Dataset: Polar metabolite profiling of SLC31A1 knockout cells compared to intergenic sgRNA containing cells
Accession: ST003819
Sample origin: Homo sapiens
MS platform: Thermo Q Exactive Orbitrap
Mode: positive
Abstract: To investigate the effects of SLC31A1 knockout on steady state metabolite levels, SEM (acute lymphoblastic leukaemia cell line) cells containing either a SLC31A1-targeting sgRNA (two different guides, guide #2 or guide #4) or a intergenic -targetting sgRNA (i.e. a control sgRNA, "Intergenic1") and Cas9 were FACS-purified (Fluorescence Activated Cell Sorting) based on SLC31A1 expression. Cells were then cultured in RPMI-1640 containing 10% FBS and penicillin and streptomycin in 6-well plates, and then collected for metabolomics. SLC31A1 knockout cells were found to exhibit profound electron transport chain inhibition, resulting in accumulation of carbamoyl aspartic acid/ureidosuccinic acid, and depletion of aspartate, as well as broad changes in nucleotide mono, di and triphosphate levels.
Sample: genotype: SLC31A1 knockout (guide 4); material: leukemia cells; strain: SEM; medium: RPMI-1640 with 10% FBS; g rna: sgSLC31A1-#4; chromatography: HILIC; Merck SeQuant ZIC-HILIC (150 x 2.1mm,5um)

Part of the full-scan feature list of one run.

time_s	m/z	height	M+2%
12	172.133	1.0e6	-
18	85.076	1.3e6	-
32	171.149	1.0e6	-
34	98.071	1.4e6	-
34	140.082	7.0e5	-
34	137.082	5.4e5	-
34	73.076	4.4e5	-
34	154.097	3.1e5	-
34	151.098	3.0e5	-
34	156.077	2.8e5	-
34	179.093	2.7e5	-
34	155.093	2.6e5	-
34	152.082	2.5e5	-
34	170.092	2.5e5	-
34	102.066	2.3e5	-
34	141.077	2.2e5	-
35	167.093	2.4e5	-
45	98.071	1.7e6	-
45	73.076	9.2e5	-
45	97.076	4.7e5	-
45	156.077	3.5e5	-
45	117.066	3.2e5	-
45	155.093	3.1e5	-
45	170.092	2.7e5	-
45	116.082	2.3e5	-
47	172.133	9.7e5	-
49	112.087	9.7e5	-
49	102.066	4.6e5	-
49	141.077	2.6e5	-
49	114.066	2.4e5	-
49	145.097	2.2e5	-
57	85.076	2.1e6	-
57	103.086	7.9e5	-
57	119.081	4.4e5	-
57	126.103	2.9e5	-
61	237.196	1.4e6	-
74	137.082	5.2e5	-
74	154.097	2.6e5	-
87	144.982	3.7e5	-
90	140.082	1.5e6	-
90	137.082	1.2e6	-
90	154.097	8.8e5	-
90	155.093	8.5e5	-
90	151.098	7.2e5	-
90	136.087	6.4e5	-
90	179.093	6.1e5	-
90	125.082	6.0e5	-
90	126.066	6.0e5	-
90	152.082	5.9e5	-
90	156.077	5.1e5	-
90	170.092	5.0e5	-
90	169.108	5.0e5	-
90	138.066	4.9e5	-
90	128.082	4.9e5	-
90	123.066	4.4e5	-
90	194.104	4.2e5	-
90	126.103	4.1e5	-
90	149.082	4.0e5	-
90	181.108	3.9e5	-
90	139.098	3.7e5	-
90	193.108	3.5e5	-
90	138.103	3.4e5	-
90	153.077	3.4e5	-
90	164.093	3.3e5	-
90	208.119	3.2e5	-
90	142.061	3.2e5	-
90	195.088	3.1e5	-
90	191.093	2.9e5	-
90	385.273	2.9e5	-
90	930.605	2.5e5	-
90	841.574	2.2e5	-
91	84.508	2.0e6	-
91	902.393	1.8e6	-
91	627.533	1.5e6	-
91	838.557	1.4e6	-
91	836.540	1.4e6	-
91	87.623	8.3e5	-
91	788.541	8.0e5	-
91	887.562	6.8e5	-
91	814.558	5.9e5	-
91	84.284	5.5e5	-
91	762.528	5.5e5	78
91	577.518	4.0e5	-
91	885.545	3.8e5	-
91	812.542	3.6e5	-
91	92.507	2.7e5	-
91	89.617	2.7e5	-
91	884.542	2.5e5	-
91	668.400	2.5e5	-
91	625.518	2.5e5	-
91	141.066	2.4e5	-
91	339.289	2.2e5	-
92	750.538	1.7e6	-
92	885.365	1.1e6	-
92	680.478	1.1e6	-
92	658.291	9.6e5	-
92	700.570	9.5e5	-
92	538.520	9.1e5	-
92	748.523	7.6e5	-
92	902.574	6.2e5	-
92	691.311	6.2e5	-
92	605.550	6.2e5	-
92	629.548	5.6e5	-
92	531.407	5.4e5	-
92	520.509	5.4e5	-
92	544.419	4.9e5	-
92	603.535	3.9e5	-
92	816.573	3.3e5	-
92	690.280	3.2e5	-
92	530.403	3.0e5	-
92	852.551	2.7e5	-
92	175.098	2.6e5	-
94	766.535	1.9e6	-
94	856.581	1.8e6	82
94	663.453	1.3e6	-
94	778.570	1.1e6	-
94	818.604	9.0e5	-
94	880.583	8.7e5	71
94	672.270	7.7e5	-
94	87.734	6.9e5	-
94	742.536	6.1e5	-
94	692.293	5.7e5	-
94	84.507	5.5e5	-
94	646.255	5.4e5	-
94	823.637	5.3e5	-
94	411.362	4.9e5	-
94	90.177	3.9e5	-
94	842.587	3.7e5	-
94	869.371	3.3e5	-
94	879.571	2.9e5	-
94	78.503	2.8e5	-
94	82.951	2.7e5	-
94	92.620	2.3e5	-
94	92.844	2.2e5	-
95	756.551	2.1e6	-
95	854.568	1.7e6	-
95	371.315	1.7e6	-
95	724.526	1.6e6	-
95	794.565	1.3e6	-
95	830.568	1.1e6	-
95	676.301	9.9e5	-
95	796.581	9.9e5	-
95	84.284	9.7e5	-
95	776.554	8.7e5	-
95	89.842	8.5e5	-
95	719.540	8.3e5	-
95	771.569	8.1e5	-
95	637.304	7.6e5	-
95	167.034	6.0e5	-
95	882.597	5.5e5	73
95	820.580	5.3e5	-
95	778.535	5.2e5	-
95	87.175	4.9e5	-
95	824.614	4.8e5	-
95	92.732	4.4e5	-
95	688.264	4.2e5	-
95	89.953	4.2e5	-
95	722.508	4.1e5	-
95	113.132	3.7e5	-
95	71.085	3.2e5	-
95	558.433	3.1e5	-
95	429.372	3.0e5	-
95	610.183	2.9e5	-
96	84.620	1.7e6	-
96	81.394	1.4e6	-
96	190.050	1.4e6	-
96	87.511	1.3e6	-
96	798.632	1.1e6	-
96	793.591	1.1e6	-
96	112.087	9.5e5	-
96	90.066	8.4e5	-
96	751.542	8.3e5	-
96	754.535	7.8e5	-
96	81.505	6.6e5	-
96	716.522	5.6e5	-
96	102.066	5.0e5	-
96	684.201	4.8e5	-
96	89.618	4.3e5	-
96	86.951	4.2e5	-
96	742.572	4.0e5	-
96	765.523	3.6e5	-
96	81.618	3.5e5	-
96	336.326	3.5e5	-
96	506.529	3.4e5	-
96	844.603	3.4e5	-
96	815.561	3.3e5	-
96	84.731	3.0e5	-
96	758.219	2.5e5	-
96	87.063	2.3e5	-
97	704.523	2.0e6	-
97	766.571	1.6e6	-
97	770.601	1.6e6	-
97	748.576	1.4e6	-
97	98.071	1.2e6	-
97	804.552	1.2e6	-
97	312.326	1.1e6	-
97	860.612	1.0e6	-
97	801.617	6.7e5	-
97	776.580	6.1e5	-
97	121.028	5.0e5	-
